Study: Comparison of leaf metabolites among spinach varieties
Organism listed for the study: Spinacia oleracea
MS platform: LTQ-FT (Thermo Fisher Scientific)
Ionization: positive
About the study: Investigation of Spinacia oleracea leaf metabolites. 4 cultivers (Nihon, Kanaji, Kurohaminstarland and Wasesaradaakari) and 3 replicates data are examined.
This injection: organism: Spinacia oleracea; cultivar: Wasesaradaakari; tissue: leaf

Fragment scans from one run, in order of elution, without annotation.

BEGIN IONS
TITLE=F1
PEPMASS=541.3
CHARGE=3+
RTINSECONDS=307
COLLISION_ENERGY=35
491.4 108
497.8 21
509.7 75
525.4 42
526.0 25
529.6 20
582.7 26
679.8 41
736.5 999
737.4 95
END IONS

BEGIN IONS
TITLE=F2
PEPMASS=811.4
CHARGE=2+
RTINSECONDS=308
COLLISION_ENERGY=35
666.1 136
680.3 309
681.2 48
722.9 55
736.9 999
737.9 41
788.4 119
789.1 51
793.8 104
802.0 29
995.6 40
1065.5 46
1066.5 64
1164.7 52
1165.5 119
1166.6 33
1221.5 34
1222.6 46
END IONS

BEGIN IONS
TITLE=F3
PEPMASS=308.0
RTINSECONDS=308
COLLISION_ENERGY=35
175.1 95
180.2 39
202.1 298
208.2 71
209.2 62
238.0 30
244.1 872
245.1 111
266.0 462
280.0 999
END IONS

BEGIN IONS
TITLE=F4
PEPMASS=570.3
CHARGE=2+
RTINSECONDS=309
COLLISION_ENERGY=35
408.4 22
440.3 24
483.0 70
491.9 53
506.0 82
539.3 46
540.0 26
541.5 999
548.3 27
561.5 141
END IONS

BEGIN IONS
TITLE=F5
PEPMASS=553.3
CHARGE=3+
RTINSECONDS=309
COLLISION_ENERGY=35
437.6 172
460.8 145
468.2 210
519.8 271
527.7 191
532.0 265
534.4 147
542.0 299
621.8 223
632.0 398
676.4 603
681.9 160
690.5 999
693.1 183
701.4 203
702.3 134
732.9 231
747.0 154
END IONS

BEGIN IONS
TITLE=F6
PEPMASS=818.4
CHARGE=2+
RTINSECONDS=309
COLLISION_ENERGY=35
472.2 71
666.0 188
679.7 437
680.4 225
722.6 130
736.3 626
737.0 121
744.3 112
777.8 289
778.4 128
786.5 999
801.1 163
994.5 92
1065.4 147
1164.5 359
1165.5 158
1221.5 158
1358.7 72
END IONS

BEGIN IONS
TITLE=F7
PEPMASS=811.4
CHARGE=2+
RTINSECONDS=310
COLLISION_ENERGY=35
666.1 210
680.1 766
681.0 154
722.6 215
727.8 58
736.3 680
737.0 999
788.2 256
788.9 59
793.6 112
994.3 51
1065.5 105
1066.5 79
1164.5 209
1165.5 180
1166.5 50
1221.6 92
1222.5 79
END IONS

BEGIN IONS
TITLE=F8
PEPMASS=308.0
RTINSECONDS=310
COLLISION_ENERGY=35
175.0 88
180.2 23
202.0 289
208.1 67
209.2 87
216.2 24
223.0 24
238.0 25
244.1 895
245.1 111
265.9 483
280.0 999
END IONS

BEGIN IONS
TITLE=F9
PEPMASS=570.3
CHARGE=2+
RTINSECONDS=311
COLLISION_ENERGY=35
408.3 31
440.3 42
449.0 57
483.1 87
491.8 78
492.4 30
505.9 104
539.5 67
540.2 43
541.3 999
542.0 915
548.5 21
561.6 241
562.4 24
END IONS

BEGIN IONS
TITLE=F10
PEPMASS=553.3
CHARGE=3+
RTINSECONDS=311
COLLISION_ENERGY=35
426.0 181
457.1 214
460.9 116
529.8 179
533.5 193
541.8 356
547.2 183
575.3 235
576.0 161
631.7 295
632.5 229
676.5 275
677.5 120
681.7 140
690.4 999
691.6 159
701.5 211
733.1 130
END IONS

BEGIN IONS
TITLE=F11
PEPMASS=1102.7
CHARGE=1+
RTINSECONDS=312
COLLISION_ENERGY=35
339.2 85
340.0 54
485.3 149
486.3 144
515.4 47
607.1 73
608.3 103
647.3 140
648.3 311
665.2 707
666.3 999
874.7 56
892.3 76
971.2 56
989.5 54
1044.4 185
1074.7 56
1084.6 583
END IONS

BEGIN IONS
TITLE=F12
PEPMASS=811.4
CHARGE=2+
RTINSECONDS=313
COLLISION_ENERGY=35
666.2 133
666.9 23
680.3 608
681.3 29
723.0 148
728.1 53
736.9 999
737.9 49
788.4 205
793.7 86
995.5 46
1065.4 31
1066.4 75
1164.7 78
1165.5 138
1166.6 58
1221.6 28
1222.5 68
END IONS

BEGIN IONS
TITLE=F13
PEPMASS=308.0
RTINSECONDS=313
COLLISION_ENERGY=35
175.1 69
180.1 26
202.0 268
208.2 70
209.2 76
223.0 23
238.1 23
244.0 880
245.1 117
266.0 505
280.0 999
END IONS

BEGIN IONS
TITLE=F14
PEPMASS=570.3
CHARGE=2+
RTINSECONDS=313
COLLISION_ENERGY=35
448.9 23
483.0 54
491.7 33
505.7 51
506.4 21
539.3 44
539.9 28
541.4 999
561.6 115
END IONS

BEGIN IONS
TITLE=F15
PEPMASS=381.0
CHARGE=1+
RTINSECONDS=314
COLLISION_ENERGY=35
312.1 430
313.0 999
END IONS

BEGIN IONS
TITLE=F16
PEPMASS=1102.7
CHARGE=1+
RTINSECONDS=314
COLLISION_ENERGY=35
339.2 74
340.3 59
485.2 142
486.3 216
487.3 72
607.2 74
608.3 87
647.3 225
648.3 287
665.3 816
666.4 999
875.4 58
892.4 186
971.4 189
989.7 62
1043.9 68
1044.5 174
1084.6 555
END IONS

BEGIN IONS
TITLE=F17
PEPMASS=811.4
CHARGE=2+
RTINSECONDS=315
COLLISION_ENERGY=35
665.8 74
666.5 93
680.1 559
680.9 77
722.6 133
727.7 45
736.6 999
737.4 143
787.8 116
788.6 117
793.1 82
793.9 44
1065.5 70
1066.5 47
1164.5 162
1165.5 110
1221.6 66
1222.5 56
END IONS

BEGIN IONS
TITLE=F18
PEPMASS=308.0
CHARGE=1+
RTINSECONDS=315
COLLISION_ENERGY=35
175.0 91
180.1 34
202.1 286
208.0 65
209.2 100
237.9 22
244.1 862
245.1 156
265.9 452
279.9 999
END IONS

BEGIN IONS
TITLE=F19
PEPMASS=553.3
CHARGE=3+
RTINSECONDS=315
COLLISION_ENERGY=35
457.0 179
481.3 175
527.6 173
533.3 232
538.4 156
541.7 236
542.4 197
575.4 421
621.7 155
631.8 366
632.5 290
676.2 250
677.0 174
681.6 168
690.5 999
701.5 212
733.0 290
747.1 185
END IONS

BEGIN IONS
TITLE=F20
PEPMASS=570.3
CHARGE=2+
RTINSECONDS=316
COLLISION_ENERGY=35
408.3 23
483.1 41
491.8 32
492.4 23
506.0 68
539.3 38
540.0 28
541.5 999
548.3 32
561.5 120
END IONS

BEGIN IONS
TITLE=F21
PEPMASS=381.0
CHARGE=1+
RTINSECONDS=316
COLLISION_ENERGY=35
312.1 424
313.0 999
END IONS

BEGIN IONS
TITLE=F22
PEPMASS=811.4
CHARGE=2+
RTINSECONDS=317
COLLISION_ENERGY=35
665.9 49
666.6 122
679.8 93
680.4 492
723.0 195
727.8 54
728.6 50
736.8 999
737.4 291
788.5 205
793.4 62
794.1 83
995.5 53
1066.3 76
1164.7 76
1165.6 174
1166.6 50
1222.6 79
END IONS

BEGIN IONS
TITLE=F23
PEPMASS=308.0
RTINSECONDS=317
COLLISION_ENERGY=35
175.2 76
180.2 32
202.0 267
208.2 77
209.2 78
216.2 21
223.0 29
244.1 842
245.0 143
266.0 502
280.0 999
END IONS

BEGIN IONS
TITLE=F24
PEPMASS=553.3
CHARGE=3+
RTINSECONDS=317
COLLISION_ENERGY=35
456.9 251
466.6 231
481.0 326
527.5 274
533.8 259
538.4 251
541.9 648
575.2 303
575.9 236
621.9 483
631.8 582
632.6 500
676.5 553
690.2 999
690.9 915
701.6 489
733.0 471
747.0 256
END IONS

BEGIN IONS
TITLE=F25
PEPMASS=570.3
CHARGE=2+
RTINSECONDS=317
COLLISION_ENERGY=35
408.2 23
448.9 23
483.0 61
492.1 44
506.0 77
539.5 67
541.5 999
548.4 23
561.5 131
END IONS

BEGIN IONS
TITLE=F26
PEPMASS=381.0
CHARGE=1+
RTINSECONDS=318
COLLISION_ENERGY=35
312.0 373
313.0 999
END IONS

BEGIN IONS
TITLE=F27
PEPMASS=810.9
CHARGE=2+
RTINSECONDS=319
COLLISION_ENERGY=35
308.1 32
666.0 137
679.8 330
680.4 238
722.4 101
723.0 85
727.7 45
736.5 999
737.4 60
788.1 186
792.9 36
793.6 60
994.3 49
1065.5 78
1164.5 164
1165.5 99
1221.5 65
1222.5 50
END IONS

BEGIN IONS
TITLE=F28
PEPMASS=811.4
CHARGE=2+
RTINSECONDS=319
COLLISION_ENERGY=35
666.4 173
680.1 518
681.0 104
722.7 153
727.6 34
736.7 999
737.4 208
788.2 180
789.0 59
793.5 89
994.4 34
1065.4 64
1066.4 51
1164.5 128
1165.5 119
1166.6 39
1221.6 55
1222.6 69
END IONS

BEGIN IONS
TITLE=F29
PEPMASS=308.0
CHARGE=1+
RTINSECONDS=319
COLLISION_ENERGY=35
175.1 83
180.2 33
202.0 235
208.2 62
209.2 91
216.2 27
223.0 27
238.2 28
244.1 849
245.1 128
266.0 501
280.0 999
END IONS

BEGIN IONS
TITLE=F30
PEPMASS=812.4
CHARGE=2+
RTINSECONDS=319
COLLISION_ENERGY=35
666.1 46
667.1 100
680.5 295
681.3 346
682.0 81
723.1 54
724.0 118
736.8 284
737.7 999
738.5 139
789.5 263
794.6 107
1066.6 53
1067.6 49
1165.4 90
1166.5 99
1167.7 97
1224.6 45
END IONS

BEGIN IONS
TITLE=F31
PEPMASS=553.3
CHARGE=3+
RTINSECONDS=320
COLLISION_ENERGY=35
425.9 160
457.0 165
460.9 142
538.3 156
541.9 320
575.6 324
622.1 215
623.2 123
632.0 454
676.5 251
681.9 132
690.5 999
691.4 127
701.5 173
702.3 117
732.8 134
733.6 130
747.1 240
END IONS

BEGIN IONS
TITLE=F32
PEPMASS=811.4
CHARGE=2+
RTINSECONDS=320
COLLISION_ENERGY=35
666.2 145
680.1 519
681.0 99
722.3 41
723.1 103
727.6 42
736.6 999
737.4 171
788.2 153
793.2 50
794.0 52
994.3 34
1065.5 71
1066.5 55
1164.5 153
1165.5 139
1221.5 56
1222.5 65
END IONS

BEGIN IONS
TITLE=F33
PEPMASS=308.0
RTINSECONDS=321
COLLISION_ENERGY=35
175.2 99
180.1 30
202.0 296
208.2 76
209.1 98
223.1 24
238.0 29
244.1 919
245.1 125
265.9 419
280.0 999
END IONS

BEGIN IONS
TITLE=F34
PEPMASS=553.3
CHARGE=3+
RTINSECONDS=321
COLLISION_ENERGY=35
426.5 173
457.2 245
460.7 203
508.7 216
532.3 234
542.6 180
575.5 308
621.6 134
622.3 173
630.6 138
632.1 482
668.2 200
677.0 259
681.8 188
690.5 999
691.4 168
732.9 132
747.1 158
END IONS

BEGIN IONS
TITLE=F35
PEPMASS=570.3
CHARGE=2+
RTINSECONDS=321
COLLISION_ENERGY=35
408.4 28
483.0 48
491.9 48
506.0 70
539.6 59
541.5 999
542.4 77
561.5 128
END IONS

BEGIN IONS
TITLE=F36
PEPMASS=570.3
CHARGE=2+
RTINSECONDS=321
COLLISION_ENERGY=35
408.4 30
440.3 20
483.0 53
491.8 42
505.8 62
539.6 63
541.5 999
548.4 25
561.5 139
END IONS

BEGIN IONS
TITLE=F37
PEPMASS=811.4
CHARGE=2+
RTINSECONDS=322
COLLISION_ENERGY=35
666.4 182
680.2 465
681.0 139
722.9 154
728.2 65
736.8 999
737.5 282
780.2 30
788.5 190
793.6 128
995.4 33
1065.5 46
1066.4 66
1164.7 80
1165.5 155
1166.5 73
1221.8 40
1222.6 62
END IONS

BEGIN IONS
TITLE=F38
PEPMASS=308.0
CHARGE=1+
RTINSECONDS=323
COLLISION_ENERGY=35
175.1 97
180.2 27
202.1 283
208.1 88
209.2 87
216.1 22
223.0 27
238.0 29
244.1 887
245.0 129
265.9 501
280.1 999
END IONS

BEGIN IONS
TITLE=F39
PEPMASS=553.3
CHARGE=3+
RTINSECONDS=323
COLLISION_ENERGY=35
425.9 166
451.3 145
457.0 200
460.8 148
527.7 122
533.9 170
541.8 400
575.2 250
575.9 124
621.9 206
630.5 131
632.0 463
676.5 279
681.6 160
690.5 999
701.5 220
733.2 272
747.1 174
END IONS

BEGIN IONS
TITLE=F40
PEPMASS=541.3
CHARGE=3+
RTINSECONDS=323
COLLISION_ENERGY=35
491.4 128
497.8 28
509.7 84
525.6 62
626.3 20
680.1 58
736.6 999
737.4 42
END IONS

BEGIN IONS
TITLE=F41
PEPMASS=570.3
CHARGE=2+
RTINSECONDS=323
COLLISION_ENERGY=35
408.4 28
483.0 38
491.8 39
505.8 38
506.4 27
539.4 42
540.0 26
541.5 999
561.3 73
561.9 48
END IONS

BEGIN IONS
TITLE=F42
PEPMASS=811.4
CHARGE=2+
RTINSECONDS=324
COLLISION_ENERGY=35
666.4 187
680.2 516
681.0 142
723.0 193
728.1 61
728.9 28
736.8 999
737.5 340
788.4 245
793.7 103
995.5 40
1065.4 42
1066.5 97
1164.5 90
1165.5 188
1166.6 42
1221.7 52
1222.6 84
END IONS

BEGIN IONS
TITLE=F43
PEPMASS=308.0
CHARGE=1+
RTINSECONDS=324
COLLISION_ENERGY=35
175.0 73
180.2 31
202.0 269
208.1 78
209.1 83
238.0 25
244.1 833
245.1 125
266.0 416
280.0 999
END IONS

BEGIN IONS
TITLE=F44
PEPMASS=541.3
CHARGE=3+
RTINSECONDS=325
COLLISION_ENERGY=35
491.3 123
497.7 36
509.7 94
525.7 51
680.1 68
736.5 999
END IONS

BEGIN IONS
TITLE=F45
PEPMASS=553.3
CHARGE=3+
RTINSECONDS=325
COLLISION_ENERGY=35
416.6 219
425.7 330
451.9 174
481.6 323
496.5 423
503.4 186
505.3 215
532.4 743
539.7 182
621.8 345
631.8 181
632.4 265
644.9 184
664.5 216
681.8 254
688.8 193
690.4 999
733.1 234
END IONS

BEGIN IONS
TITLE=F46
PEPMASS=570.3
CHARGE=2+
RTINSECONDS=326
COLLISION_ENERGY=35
408.4 38
440.2 22
449.1 30
482.7 47
483.4 26
491.8 24
506.0 76
539.3 38
539.9 28
541.5 999
548.4 28
561.5 137
END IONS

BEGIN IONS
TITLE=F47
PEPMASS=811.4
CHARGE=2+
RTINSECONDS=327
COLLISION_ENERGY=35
666.3 163
667.1 47
680.2 432
680.9 215
722.8 126
723.5 60
728.1 66
736.8 999
737.4 288
788.5 192
793.6 116
1065.4 57
1066.6 63
1164.5 70
1165.5 163
1166.5 51
1222.0 54
1222.6 70
END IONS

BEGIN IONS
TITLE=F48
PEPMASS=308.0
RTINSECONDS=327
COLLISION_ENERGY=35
175.0 88
202.1 273
208.1 66
209.2 71
216.1 30
223.1 25
238.1 33
244.0 832
245.0 116
266.0 464
280.0 999
END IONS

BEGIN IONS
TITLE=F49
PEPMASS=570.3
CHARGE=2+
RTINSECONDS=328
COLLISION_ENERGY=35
408.4 27
483.1 61
492.0 46
505.9 79
539.5 76
541.5 999
548.6 25
561.3 75
561.9 44
END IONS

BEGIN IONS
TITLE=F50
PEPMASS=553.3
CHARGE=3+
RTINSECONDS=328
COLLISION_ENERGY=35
426.0 196
451.4 420
527.6 181
532.2 187
533.6 179
541.9 532
575.4 429
621.9 296
623.1 183
632.0 817
632.9 236
676.5 613
681.8 224
690.3 999
690.9 371
701.3 208
732.9 376
747.1 202
END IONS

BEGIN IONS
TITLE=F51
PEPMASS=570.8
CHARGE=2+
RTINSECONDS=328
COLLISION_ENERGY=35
408.3 27
449.1 27
483.0 72
492.0 83
505.8 63
506.6 47
539.6 85
541.3 999
541.9 688
548.7 27
561.6 163
562.5 21
END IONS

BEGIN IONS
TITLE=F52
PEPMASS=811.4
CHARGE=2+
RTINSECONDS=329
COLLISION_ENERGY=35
665.8 77
666.5 96
680.1 519
681.0 89
722.6 144
727.7 56
736.6 999
737.4 156
788.1 182
789.0 37
793.5 83
1065.5 74
1066.5 50
1164.5 168
1165.5 97
1166.6 37
1221.5 61
1222.5 49
END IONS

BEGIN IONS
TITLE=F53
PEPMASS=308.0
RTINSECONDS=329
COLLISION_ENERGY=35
175.1 83
180.2 27
202.1 302
208.1 66
209.1 74
223.0 20
238.0 37
244.1 765
245.2 105
266.0 465
280.0 999
END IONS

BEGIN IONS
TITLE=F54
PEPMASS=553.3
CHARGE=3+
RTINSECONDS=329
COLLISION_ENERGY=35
425.7 149
426.5 133
457.3 124
481.2 124
489.0 142
518.4 133
532.2 268
533.9 354
538.6 156
541.8 212
575.6 185
622.1 237
631.7 445
676.2 235
676.9 231
682.2 171
690.5 999
701.7 275
END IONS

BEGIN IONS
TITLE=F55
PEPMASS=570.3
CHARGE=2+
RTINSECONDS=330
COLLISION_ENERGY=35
408.5 28
449.3 23
483.0 53
491.8 38
505.8 40
506.4 31
539.5 82
541.5 999
561.6 118
END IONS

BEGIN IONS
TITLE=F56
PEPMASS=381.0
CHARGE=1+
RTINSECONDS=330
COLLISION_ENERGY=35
312.0 318
313.0 999
END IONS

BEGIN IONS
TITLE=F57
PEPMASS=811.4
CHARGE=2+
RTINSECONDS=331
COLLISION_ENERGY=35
665.7 57
666.5 158
680.2 572
680.9 193
723.0 189
728.2 102
736.8 999
737.4 380
788.5 338
793.2 99
794.0 105
994.4 52
1065.4 60
1066.5 100
1164.7 79
1165.6 241
1221.7 58
1222.6 144
END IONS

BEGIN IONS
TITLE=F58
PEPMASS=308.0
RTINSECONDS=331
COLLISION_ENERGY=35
175.2 96
180.1 29
202.0 272
208.1 81
209.1 92
238.2 44
244.1 896
245.2 132
266.0 509
280.0 999
END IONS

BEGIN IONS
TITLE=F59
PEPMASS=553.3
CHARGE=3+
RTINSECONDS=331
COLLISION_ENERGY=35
425.7 172
451.4 173
457.3 209
461.0 126
481.2 132
533.7 119
541.9 363
547.1 122
575.5 366
583.3 124
621.9 198
631.9 589
676.2 185
681.9 356
690.5 999
691.4 134
701.5 277
732.7 166
END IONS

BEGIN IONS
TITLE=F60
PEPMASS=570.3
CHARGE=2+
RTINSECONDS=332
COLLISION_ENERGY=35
408.3 34
449.0 23
482.9 47
491.7 27
506.0 81
539.3 41
539.9 29
541.5 999
561.5 124
END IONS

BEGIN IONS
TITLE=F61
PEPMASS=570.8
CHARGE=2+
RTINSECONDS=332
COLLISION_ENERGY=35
408.4 24
449.0 24
483.1 52
492.1 63
506.0 66
539.5 68
541.5 999
542.4 98
561.5 119
END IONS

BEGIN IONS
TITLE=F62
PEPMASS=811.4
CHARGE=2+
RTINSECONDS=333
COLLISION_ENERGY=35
666.1 223
679.8 422
680.5 502
722.6 215
727.7 71
736.3 799
737.0 999
788.1 291
788.9 68
793.2 109
794.0 67
994.4 65
1065.5 105
1164.6 252
1165.5 165
1166.6 52
1221.5 101
1222.5 78
END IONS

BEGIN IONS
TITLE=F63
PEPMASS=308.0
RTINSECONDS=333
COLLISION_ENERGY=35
175.0 81
180.1 32
202.0 278
208.1 57
209.2 79
238.1 21
244.1 860
245.1 106
265.9 477
280.1 999
END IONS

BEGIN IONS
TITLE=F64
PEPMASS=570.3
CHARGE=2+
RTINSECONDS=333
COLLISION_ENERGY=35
408.4 26
449.0 25
482.8 39
483.4 22
491.8 45
506.0 78
539.6 69
541.5 999
561.5 144
END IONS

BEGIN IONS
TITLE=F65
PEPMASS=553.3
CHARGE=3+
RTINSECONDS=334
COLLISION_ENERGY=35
425.9 266
451.4 193
460.7 191
532.2 204
533.7 201
541.7 487
542.4 215
575.4 373
622.0 398
631.8 460
632.5 511
676.4 481
690.2 999
691.0 811
701.6 344
724.4 183
733.0 375
747.0 298
END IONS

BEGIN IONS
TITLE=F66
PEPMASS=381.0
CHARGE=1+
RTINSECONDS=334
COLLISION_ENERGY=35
312.0 340
312.9 999
END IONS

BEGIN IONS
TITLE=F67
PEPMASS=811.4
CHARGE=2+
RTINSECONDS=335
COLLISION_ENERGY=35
666.2 152
666.9 35
680.1 400
680.9 128
722.8 121
723.6 52
727.7 53
728.4 41
736.9 999
788.5 173
793.4 45
794.1 49
1065.6 34
1066.4 49
1164.6 79
1165.5 159
1166.6 49
1222.6 49
END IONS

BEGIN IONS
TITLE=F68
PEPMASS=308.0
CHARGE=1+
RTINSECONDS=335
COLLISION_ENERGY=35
175.1 94
180.1 30
202.1 307
208.1 68
209.2 83
216.2 30
223.1 28
238.0 24
244.1 959
245.0 157
265.9 509
280.0 999
END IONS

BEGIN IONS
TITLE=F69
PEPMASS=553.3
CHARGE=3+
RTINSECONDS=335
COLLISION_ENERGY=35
426.0 317
451.7 460
489.6 235
527.6 207
529.3 190
533.2 267
541.7 304
575.4 402
622.0 401
632.1 875
676.4 336
677.5 185
681.8 220
690.4 999
691.4 247
701.7 321
733.2 369
747.1 288
END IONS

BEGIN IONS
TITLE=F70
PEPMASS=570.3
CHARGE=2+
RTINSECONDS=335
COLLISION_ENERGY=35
408.5 35
449.1 31
482.7 39
483.4 24
492.0 62
506.0 60
539.5 71
541.5 999
561.6 102
END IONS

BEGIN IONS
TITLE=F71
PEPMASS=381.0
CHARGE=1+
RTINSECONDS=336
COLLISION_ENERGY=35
312.0 306
313.0 999
END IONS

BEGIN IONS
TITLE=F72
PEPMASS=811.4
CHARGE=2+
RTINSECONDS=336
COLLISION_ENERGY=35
666.2 134
680.2 417
680.9 159
722.8 123
723.5 38
728.1 64
736.8 999
737.5 284
788.3 163
789.0 93
793.8 59
794.4 37
1065.7 41
1066.5 72
1164.5 92
1165.5 165
1166.5 53
1222.5 78
END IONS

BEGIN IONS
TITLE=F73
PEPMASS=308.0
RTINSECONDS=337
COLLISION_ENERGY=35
175.0 78
180.2 39
202.0 295
208.2 77
209.1 82
216.1 24
223.0 22
244.1 949
245.2 93
265.9 444
280.0 999
END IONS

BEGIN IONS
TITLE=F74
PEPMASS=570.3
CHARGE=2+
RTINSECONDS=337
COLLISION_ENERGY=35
449.0 26
483.0 47
491.8 54
506.0 69
539.6 82
541.5 999
548.3 20
561.5 125
END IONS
